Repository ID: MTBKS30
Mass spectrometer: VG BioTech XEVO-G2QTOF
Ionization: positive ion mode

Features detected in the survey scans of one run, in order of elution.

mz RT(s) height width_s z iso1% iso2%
186.075 56 5.7e2 2 - - -
652.234 56 4.4e2 1 - - -
146.053 56 4.2e2 3 - - -
337.089 56 8.6e2 4 - - -
174.039 56 7.7e2 2 - - -
705.196 56 6.1e2 1 - - -
545.139 56 5.6e2 1 1 35 -
523.192 56 5.6e2 1 - - -
837.157 56 4.1e2 1 - - -
775.136 56 4.0e2 3 - - -
426.046 56 3.8e2 2 - - -
351.066 56 3.5e2 1 - - -
277.002 56 3.4e2 2 - - -
228.051 56 8.4e2 2 - - -
686.249 56 7.4e2 2 1 39 -
70.066 56 4.0e2 1 - - -
153.075 56 3.8e2 2 - - -
129.018 56 8.3e2 5 - - -
121.027 56 5.9e2 3 - - -
793.229 56 5.0e2 2 2 72 -
157.012 57 7.9e2 2 - - -
455.121 57 7.5e2 1 - - -
723.201 57 6.9e2 1 - - -
603.157 57 4.9e2 1 - - -
101.023 57 4.4e2 2 - - -
518.210 57 4.4e2 2 - - -
272.114 57 4.4e2 2 - - -
652.222 57 3.9e2 1 - - -
491.183 57 3.7e2 2 - - -
83.049 57 6.5e2 2 - - -
705.186 57 5.3e2 2 1 26 -
932.246 57 4.6e2 1 - - -
112.076 57 4.3e2 3 - - -
259.080 57 4.2e2 1 - - -
333.084 57 3.6e2 2 - - -
487.172 57 3.5e2 1 - - -
363.072 57 3.4e2 1 - - -
133.141 57 9.2e2 2 - - -
883.260 57 9.1e2 2 2 69 -
205.118 57 8.2e2 2 - - -
175.060 57 8.0e2 1 - - -
523.186 57 7.7e2 1 - - -
190.108 57 6.4e2 2 - - -
245.112 57 5.8e2 2 - - -
305.024 57 4.2e2 4 - - -
1125.318 57 3.9e2 1 - - -
487.165 57 3.9e2 2 - - -
696.222 57 3.7e2 2 - - -
544.138 57 1.0e3 2 - - -
128.041 57 9.3e2 3 - - -
271.082 57 9.1e2 2 - - -
256.081 57 8.6e2 3 - - -
344.132 57 7.6e2 3 - - -
117.055 57 6.3e2 1 - - -
307.101 57 6.0e2 1 - - -
149.064 57 4.5e2 2 - - -
1080.276 57 3.5e2 1 - - -
414.046 57 9.4e2 2 1 20 -
622.171 57 7.6e2 2 2 53 -
185.127 57 5.8e2 1 - - -
836.146 57 5.4e2 1 - - -
146.117 57 4.7e2 3 - - -
253.069 57 4.6e2 2 - - -
456.055 57 4.6e2 3 - - -
158.116 57 4.1e2 3 - - -
505.166 57 3.8e2 2 - - -
945.258 57 3.6e2 1 - - -
361.133 57 7.6e2 1 - - -
723.192 57 6.4e2 2 - - -
884.263 57 3.8e2 1 - - -
307.010 57 3.7e2 1 - - -
505.177 57 9.1e2 2 - - -
150.077 57 7.0e2 3 - - -
685.245 57 4.3e2 2 - - -
133.051 57 4.1e2 1 - - -
657.070 57 3.4e2 1 - - -
198.149 57 9.7e2 1 - - -
545.132 57 7.0e2 2 - - -
289.056 57 6.0e2 2 - - -
577.105 57 5.6e2 2 - - -
559.097 57 3.9e2 1 - - -
838.145 57 3.9e2 2 - - -
231.098 58 9.7e2 3 - - -
384.084 58 7.8e2 3 - - -
525.166 58 6.2e2 3 1 28 -
307.085 58 5.3e2 1 - - -
276.996 58 4.9e2 1 - - -
101.059 58 4.8e2 2 - - -
775.151 58 4.4e2 1 - - -
215.140 58 3.5e2 2 - - -
836.133 58 8.8e2 1 - - -
326.115 58 6.9e2 2 - - -
143.033 58 6.4e2 4 - - -
294.004 58 6.4e2 1 - - -
365.107 58 5.8e2 3 - - -
173.094 58 4.3e2 1 - - -
128.070 58 4.1e2 3 - - -
307.079 58 4.1e2 3 - - -
603.165 58 4.0e2 1 - - -
289.102 58 3.6e2 1 - - -
186.112 58 8.7e2 3 - - -
176.092 58 7.9e2 4 - - -
157.014 58 7.7e2 3 - - -
326.122 58 5.9e2 1 - - -
158.118 58 5.2e2 1 - - -
182.081 58 4.8e2 2 - - -
883.757 58 4.3e2 0 - - -
259.085 58 4.2e2 0 - - -
525.675 58 4.1e2 1 2 43 -
306.003 58 8.5e2 3 - - -
542.146 58 7.8e2 2 - - -
354.108 58 5.8e2 3 2 55 -
174.113 58 4.6e2 3 - - -
128.073 58 4.3e2 1 - - -
650.210 58 4.2e2 1 - - -
130.086 58 7.4e2 4 - - -
433.021 58 6.2e2 2 - - -
243.029 58 4.2e2 1 - - -
131.126 58 3.6e2 3 - - -
836.123 58 8.0e2 2 - - -
368.003 58 4.9e2 2 - - -
215.137 58 3.9e2 2 - - -
233.059 58 9.9e2 3 - - -
494.014 58 8.6e2 1 - - -
307.096 58 6.3e2 2 - - -
712.708 58 4.9e2 1 - - -
531.067 58 6.3e2 3 - - -
89.023 58 4.9e2 1 - - -
723.203 58 4.8e2 1 - - -
265.017 59 4.0e2 2 - - -
305.029 59 4.6e2 1 - - -
838.141 59 4.0e2 1 - - -
230.988 59 6.6e2 1 - - -
836.144 59 5.8e2 1 - - -
650.207 59 3.8e2 2 - - -
233.981 59 3.7e2 2 - - -
591.984 59 3.5e2 2 - - -
161.044 59 3.8e2 0 - - -
279.058 59 4.1e2 1 - - -
429.932 59 3.7e2 2 - - -
162.022 59 1.0e3 3 - - -
322.968 59 7.6e2 3 - - -
247.058 59 5.0e2 1 - - -
173.125 59 3.6e2 2 - - -
723.201 59 3.5e2 1 - - -
324.015 60 9.4e2 2 - - -
219.028 60 5.0e2 3 - - -
336.014 60 4.8e2 2 - - -
305.027 60 4.7e2 1 - - -
175.024 60 4.5e2 5 - - -
384.081 60 4.3e2 2 - - -
558.094 60 3.9e2 1 - - -
344.092 60 3.4e2 1 - - -
72.081 60 8.3e2 3 - - -
133.144 60 4.0e2 1 - - -
365.101 60 3.7e2 1 - - -
397.035 60 5.4e2 1 - - -
322.971 60 7.8e2 2 - - -
306.005 60 6.6e2 3 - - -
463.064 60 3.8e2 3 - - -
115.038 60 6.6e2 2 - - -
174.075 61 6.5e2 3 - - -
310.085 61 5.9e2 1 - - -
531.061 61 3.7e2 1 - - -
256.080 61 3.7e2 1 - - -
279.042 61 4.4e2 1 - - -
198.148 61 5.2e2 3 - - -
229.974 61 3.6e2 4 - - -
225.015 62 5.6e2 1 - - -
204.086 62 3.6e2 2 - - -
494.012 62 5.0e2 2 - - -
175.106 62 5.4e2 1 - - -
233.983 62 3.5e2 1 - - -
383.076 62 9.1e2 1 - - -
397.042 62 5.4e2 4 - - -
324.015 62 6.2e2 3 - - -
309.098 62 6.2e2 1 - - -
174.079 62 3.9e2 1 - - -
277.030 62 7.4e2 3 - - -
278.977 62 3.4e2 3 - - -
495.004 63 5.4e2 2 - - -
131.034 63 5.7e2 2 - - -
230.990 63 8.7e2 3 - - -
159.945 63 3.4e2 2 - - -
309.094 63 6.2e2 2 - - -
141.020 63 4.3e2 3 - - -
291.014 63 3.9e2 4 - - -
495.023 63 5.0e2 2 - - -
405.012 63 4.5e2 5 - - -
324.010 63 3.9e2 3 - - -
275.990 65 5.8e2 2 - - -
278.972 65 3.8e2 1 - - -
231.965 65 6.4e2 3 - - -
193.069 65 3.4e2 1 - - -
231.967 65 6.7e2 4 - - -
158.962 65 5.3e2 1 - - -
229.974 66 6.5e2 2 - - -
101.022 66 3.6e2 1 - - -
278.976 66 5.2e2 1 - - -
277.034 66 4.3e2 1 - - -
